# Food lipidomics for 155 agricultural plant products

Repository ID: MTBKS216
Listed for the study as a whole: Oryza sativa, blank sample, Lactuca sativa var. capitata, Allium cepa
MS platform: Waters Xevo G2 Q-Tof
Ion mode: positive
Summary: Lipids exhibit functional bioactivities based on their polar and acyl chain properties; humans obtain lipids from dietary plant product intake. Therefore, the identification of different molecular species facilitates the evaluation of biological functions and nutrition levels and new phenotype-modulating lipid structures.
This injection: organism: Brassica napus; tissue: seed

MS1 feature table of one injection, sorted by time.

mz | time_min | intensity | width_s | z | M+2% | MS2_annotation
1025.890 | 8.25 | 6.4e3 | 10 | - | - |
794.720 | 8.25 | 3.8e3 | 12 | 1 | - |
1029.902 | 8.25 | 2.5e3 | 19 | - | - |
832.731 | 8.25 | 2.3e3 | 14 | - | - |
970.838 | 8.28 | 1.6e5 | 8 | 1 | 27 | C61H112NO7+
1011.866 | 8.28 | 1.4e4 | 8 | 1 | 36 | C63H115N2O7+
820.734 | 8.32 | 8.4e3 | 10 | 1 | - |
858.750 | 8.32 | 4.5e3 | 8 | 1 | - |
1070.925 | 8.32 | 3.9e3 | 10 | 1 | - |
188.958 | 8.32 | 2.3e3 | 304 | - | - |
1000.887 | 8.35 | 6.2e4 | 10 | 1 | - | C63H118NO7+
996.855 | 8.35 | 3.9e4 | 10 | 1 | - | C63H114NO7+
1042.900 | 8.35 | 1.1e4 | 10 | 1 | - |
976.882 | 8.35 | 7.1e3 | 18 | 1 | - |
821.734 | 8.35 | 4.5e3 | 22 | - | - |
1037.877 | 8.35 | 3.9e3 | 12 | 1 | - |
966.847 | 8.35 | 3.4e3 | 10 | - | - |
922.782 | 8.39 | 9.6e4 | 9 | 1 | 25 | TG 56:7, C59H100O6 [M+NH4]+
964.813 | 8.39 | 4.7e3 | 10 | - | - |
782.721 | 8.39 | 3.5e3 | 12 | - | - |
1005.844 | 8.39 | 2.3e3 | 18 | 1 | - |
808.734 | 8.42 | 3.6e3 | 16 | 1 | - |
1022.874 | 8.44 | 1.4e4 | 10 | 1 | - |
884.770 | 8.44 | 3.8e3 | 9 | 1 | - |
846.752 | 8.48 | 9.0e4 | 10 | 1 | 17 | TG 50:3, C53H96O6 [M+NH4]+
913.787 | 8.48 | 1.3e4 | 14 | - | - |
887.778 | 8.48 | 7.3e3 | 10 | 1 | - |
1072.942 | 8.48 | 4.0e3 | 12 | - | - |
1046.931 | 8.48 | 3.6e3 | 7 | 1 | - |
950.810 | 8.48 | 2.9e3 | 10 | 1 | - |
984.861 | 8.48 | 2.4e3 | 14 | - | - |
872.767 | 8.51 | 2.8e5 | 8 | 1 | 20 |
913.796 | 8.51 | 1.8e4 | 14 | 1 | 23 |
947.846 | 8.51 | 6.2e3 | 6 | 1 | - |
878.719 | 8.51 | 3.0e3 | 10 | - | - |
991.867 | 8.55 | 7.8e3 | 8 | - | - |
910.783 | 8.55 | 3.2e3 | 8 | - | - |
898.783 | 8.58 | 2.2e5 | 8 | 1 | 21 | TG 54:5, C57H100O6 [M+NH4]+
1026.902 | 8.58 | 1.7e5 | 10 | 1 | - |
939.809 | 8.58 | 1.4e4 | 8 | 1 | - |
1067.925 | 8.58 | 9.2e3 | 8 | 1 | - |
834.749 | 8.58 | 4.8e3 | 10 | 1 | - |
903.743 | 8.58 | 4.5e3 | 8 | 1 | 19 |
1032.861 | 8.58 | 4.3e3 | 6 | 1 | - |
902.802 | 8.58 | 2.1e3 | 10 | - | - |
860.766 | 8.62 | 5.3e3 | 12 | 1 | - |
796.737 | 8.62 | 4.9e3 | 16 | 1 | 16 |
1054.918 | 8.65 | 3.5e3 | 17 | - | - |
998.871 | 8.68 | 2.4e5 | 8 | 1 | 27 |
924.798 | 8.68 | 2.1e5 | 10 | 1 | 23 | TG 56:6, C59H102O6 [M+NH4]+
972.857 | 8.68 | 3.4e4 | 10 | 1 | 34 | C61H114NO7+
1039.896 | 8.68 | 1.8e4 | 8 | 1 | - |
965.825 | 8.68 | 1.0e4 | 6 | 1 | - |
822.749 | 8.68 | 1.0e4 | 8 | 1 | 12 |
1004.918 | 8.68 | 8.0e3 | 10 | 1 | 24 |
1012.872 | 8.68 | 3.3e3 | 12 | - | - |
1013.888 | 8.72 | 4.3e3 | 19 | 1 | - |
677.603 | 8.72 | 2.3e3 | 17 | - | - |
1028.917 | 8.76 | 1.3e5 | 10 | 1 | - |
886.782 | 8.76 | 8.7e3 | 8 | - | - |
1069.946 | 8.76 | 7.6e3 | 8 | 1 | 61 |
889.791 | 8.76 | 7.1e3 | 14 | - | - |
810.747 | 8.76 | 2.7e3 | 21 | 1 | 13 |
848.767 | 8.79 | 1.3e5 | 8 | 1 | 19 | TG 50:2, C53H98O6 [M+NH4]+
1024.886 | 8.79 | 4.7e4 | 10 | 1 | - |
889.796 | 8.79 | 7.4e3 | 21 | - | - |
1065.917 | 8.79 | 3.7e3 | 8 | 1 | - |
950.814 | 8.83 | 3.6e5 | 8 | 1 | 24 | TG 58:7, C61H104O6 [M+NH4]+
874.783 | 8.83 | 2.9e5 | 10 | 1 | 22 |
991.841 | 8.83 | 1.9e4 | 8 | 1 | - |
915.810 | 8.86 | 1.6e4 | 12 | 1 | 24 |
879.742 | 8.86 | 4.0e3 | 12 | 1 | - |
956.781 | 8.86 | 2.3e3 | 10 | - | - |
1056.948 | 8.89 | 1.5e4 | 10 | 1 | 25 |
912.798 | 8.89 | 1.1e4 | 8 | 1 | 63 |
836.766 | 8.89 | 4.4e3 | 12 | 1 | 16 |
977.842 | 8.89 | 2.2e3 | 6 | - | - |
905.755 | 8.93 | 5.7e3 | 10 | - | - |
938.813 | 8.93 | 4.0e3 | 8 | - | - |
676.601 | 8.93 | 3.8e3 | 8 | - | - |
900.798 | 8.97 | 4.1e5 | 10 | 1 | 22 | TG 54:4, C57H102O6 [M+NH4]+
941.825 | 8.97 | 2.3e4 | 10 | 1 | 18 |
690.618 | 8.97 | 4.0e3 | 8 | - | - |
1054.932 | 9.00 | 1.0e4 | 10 | 1 | - |
862.785 | 9.00 | 4.6e3 | 12 | 1 | 15 |
1042.918 | 9.00 | 3.1e3 | 56 | 1 | 29 |
1009.871 | 9.00 | 2.5e3 | 19 | - | - |
926.813 | 9.03 | 5.3e5 | 8 | 1 | 22 | TG 56:5, C59H104O6 [M+NH4]+
967.841 | 9.03 | 2.7e4 | 8 | 1 | 28 |
940.826 | 9.03 | 3.4e3 | 13 | - | - |
888.797 | 9.07 | 7.2e3 | 15 | - | - |
824.766 | 9.07 | 4.0e3 | 17 | 1 | - |
1032.949 | 9.10 | 2.4e4 | 12 | 1 | 25 |
952.829 | 9.13 | 6.9e5 | 9 | 1 | 23 | TG 58:6, C61H106O6 [M+NH4]+
1026.901 | 9.13 | 6.3e5 | 9 | 1 | 28 | C65H120NO7+
850.781 | 9.13 | 8.0e4 | 9 | 1 | 18 |
1067.928 | 9.13 | 3.9e4 | 9 | 1 | 36 |
993.856 | 9.13 | 2.3e4 | 9 | 1 | 27 |
678.615 | 9.13 | 1.6e4 | 13 | 1 | 12 |
1003.902 | 9.13 | 5.8e3 | 19 | - | - |
1027.769 | 9.13 | 4.7e3 | 9 | - | - |
1040.922 | 9.13 | 3.3e3 | 11 | 1 | - |
853.780 | 9.13 | 3.1e3 | 9 | - | - |
891.811 | 9.13 | 2.9e3 | 27 | - | - |
958.790 | 9.13 | 2.9e3 | 11 | 1 | - |
966.845 | 9.13 | 2.4e3 | 11 | - | - |
1058.962 | 9.17 | 1.2e4 | 11 | 1 | 34 |
876.798 | 9.21 | 2.2e5 | 8 | 1 | 22 | TG 52:2, C55H102O6 [M+NH4]+
914.815 | 9.21 | 2.6e4 | 11 | 1 | - |
917.826 | 9.21 | 1.5e4 | 11 | - | - |
1057.953 | 9.21 | 4.7e3 | 8 | - | - |
881.760 | 9.21 | 3.1e3 | 6 | - | - |
978.846 | 9.24 | 9.5e4 | 8 | 1 | 25 | C63H112NO6+
1019.872 | 9.24 | 5.2e3 | 10 | 1 | - |
902.815 | 9.28 | 6.0e5 | 10 | 1 | 21 | TG 54:3, C57H104O6 [M+NH4]+
943.841 | 9.28 | 3.3e4 | 10 | 1 | - | C59H111N2O6+
940.829 | 9.28 | 1.2e4 | 10 | 1 | - |
908.776 | 9.28 | 3.2e3 | 8 | - | - |
946.856 | 9.31 | 2.5e3 | 12 | - | - |
692.632 | 9.34 | 2.4e4 | 8 | 1 | 14 | C47H82NO2+
1040.914 | 9.34 | 2.4e3 | 8 | - | - |
1031.937 | 9.38 | 8.4e3 | 15 | - | - |
933.795 | 9.38 | 7.0e3 | 11 | - | - |
890.815 | 9.38 | 3.2e3 | 15 | - | - |
966.849 | 9.38 | 2.6e3 | 8 | 1 | 44 |
928.831 | 9.42 | 1.3e6 | 13 | 1 | 20 | TG 56:4, C59H106O6 [M+NH4]+
969.857 | 9.42 | 4.7e4 | 13 | 1 | 29 | C61H113N2O6+
1028.918 | 9.42 | 3.0e4 | 11 | 1 | - |
928.608 | 9.42 | 3.9e3 | 11 | - | - |
929.668 | 9.42 | 3.9e3 | 15 | 3 | - |
1044.919 | 9.42 | 3.2e3 | 13 | 1 | - |
954.846 | 9.49 | 1.9e6 | 8 | 1 | 21 | TG 58:5, C61H108O6 [M+NH4]+
995.872 | 9.49 | 6.4e4 | 10 | 1 | 26 | C63H115N2O6+
955.741 | 9.49 | 2.3e4 | 11 | - | - |
1070.941 | 9.49 | 4.7e3 | 17 | 1 | - |
1060.981 | 9.49 | 4.1e3 | 13 | - | - |
680.631 | 9.52 | 1.7e4 | 11 | 1 | 10 |
959.804 | 9.52 | 7.8e3 | 8 | 1 | - |
383.365 | 9.52 | 3.8e3 | 11 | - | - |
1085.945 | 9.52 | 2.0e3 | 15 | - | - |
916.832 | 9.55 | 2.1e4 | 13 | 1 | - | C58H110NO6+
980.861 | 9.59 | 4.4e5 | 8 | 1 | 27 | TG 60:6, C63H110O6 [M+NH4]+
1054.933 | 9.59 | 3.3e4 | 13 | 1 | 34 |
1021.890 | 9.59 | 2.1e4 | 8 | - | - |
1030.931 | 9.59 | 2.0e4 | 13 | 1 | 22 |
1023.898 | 9.59 | 6.3e3 | 8 | 1 | 24 |
994.881 | 9.59 | 2.5e3 | 15 | - | - |
1097.959 | 9.59 | 2.3e3 | 11 | - | - |
878.815 | 9.63 | 7.3e4 | 8 | 1 | 19 | TG 52:1, C55H104O6 [M+NH4]+
919.844 | 9.63 | 6.2e3 | 8 | - | - |
985.861 | 9.63 | 2.2e3 | 17 | - | - |
904.831 | 9.66 | 4.2e5 | 8 | 1 | 21 | TG 54:2, C57H106O6 [M+NH4]+
945.857 | 9.66 | 2.3e4 | 8 | 1 | 22 |
942.845 | 9.66 | 2.1e4 | 11 | 1 | - |
1006.878 | 9.70 | 1.3e5 | 8 | 1 | 27 | TG 62:7, C65H112O6 [M+NH4]+
694.649 | 9.70 | 2.7e4 | 15 | 1 | - |
968.862 | 9.70 | 1.7e4 | 10 | - | - |
397.382 | 9.70 | 5.7e3 | 8 | - | - |
935.816 | 9.70 | 4.4e3 | 12 | - | - |
1048.908 | 9.70 | 3.5e3 | 10 | - | - |
931.715 | 9.73 | 9.4e3 | 15 | - | - |
1047.920 | 9.73 | 6.2e3 | 10 | - | - |
1046.926 | 9.73 | 4.4e3 | 10 | - | - |
936.803 | 9.73 | 3.4e3 | 10 | 1 | - |
951.781 | 9.73 | 2.0e3 | 15 | - | - |
932.096 | 9.73 | 2.0e3 | 10 | - | - |
930.847 | 9.76 | 1.8e6 | 10 | 1 | 20 |
971.874 | 9.76 | 5.6e4 | 10 | 1 | 24 |
932.014 | 9.76 | 7.5e3 | 8 | - | - |
931.180 | 9.76 | 7.0e3 | 11 | - | - |
931.066 | 9.80 | 2.4e3 | 12 | - | - |
956.862 | 9.83 | 2.0e6 | 9 | 1 | 21 | TG 58:4, C61H110O6 [M+NH4]+
997.889 | 9.83 | 6.1e4 | 9 | 1 | - | C63H117N2O6+
957.756 | 9.83 | 2.6e4 | 13 | - | - |
1000.896 | 9.83 | 5.6e3 | 13 | - | - |
1072.948 | 9.83 | 4.3e3 | 9 | 1 | - |
962.821 | 9.83 | 3.9e3 | 9 | - | - |
1022.875 | 9.83 | 2.9e3 | 9 | - | - |
1047.741 | 9.83 | 2.6e3 | 11 | - | - |
1045.740 | 9.83 | 2.3e3 | 9 | - | - |
918.845 | 9.87 | 1.5e4 | 15 | 1 | - |
1073.744 | 9.91 | 3.2e3 | 19 | 1 | - |
982.877 | 9.94 | 2.6e6 | 8 | 1 | 23 | TG 60:5, C63H112O6 [M+NH4]+
1023.903 | 9.94 | 7.4e4 | 10 | 1 | 28 | C65H119N2O6+
983.283 | 9.94 | 1.7e4 | 6 | - | - |
985.311 | 9.94 | 1.3e4 | 8 | - | - |
1098.963 | 9.94 | 4.5e3 | 10 | 1 | - |
983.138 | 9.94 | 4.4e3 | 10 | - | - |
1112.975 | 9.94 | 2.8e3 | 8 | - | - |
1053.917 | 9.94 | 2.0e3 | 8 | - | - |
987.841 | 9.98 | 6.0e3 | 10 | 1 | - |
944.860 | 10.01 | 2.5e4 | 13 | 1 | 21 |
1008.893 | 10.04 | 4.7e5 | 9 | 1 | 28 | TG 62:6, C65H114O6 [M+NH4]+
970.878 | 10.04 | 2.2e4 | 11 | 1 | - |
1049.919 | 10.04 | 1.9e4 | 7 | 1 | - |
1057.958 | 10.04 | 3.2e3 | 15 | 1 | - |
932.860 | 10.12 | 1.3e6 | 9 | 1 | 21 | TG 56:2, C59H110O6 [M+NH4]+
973.887 | 10.12 | 4.4e4 | 9 | 1 | 25 | C61H117N2O6+
906.845 | 10.12 | 4.1e4 | 9 | 1 | 21 |
1048.947 | 10.12 | 3.7e3 | 6 | - | - |
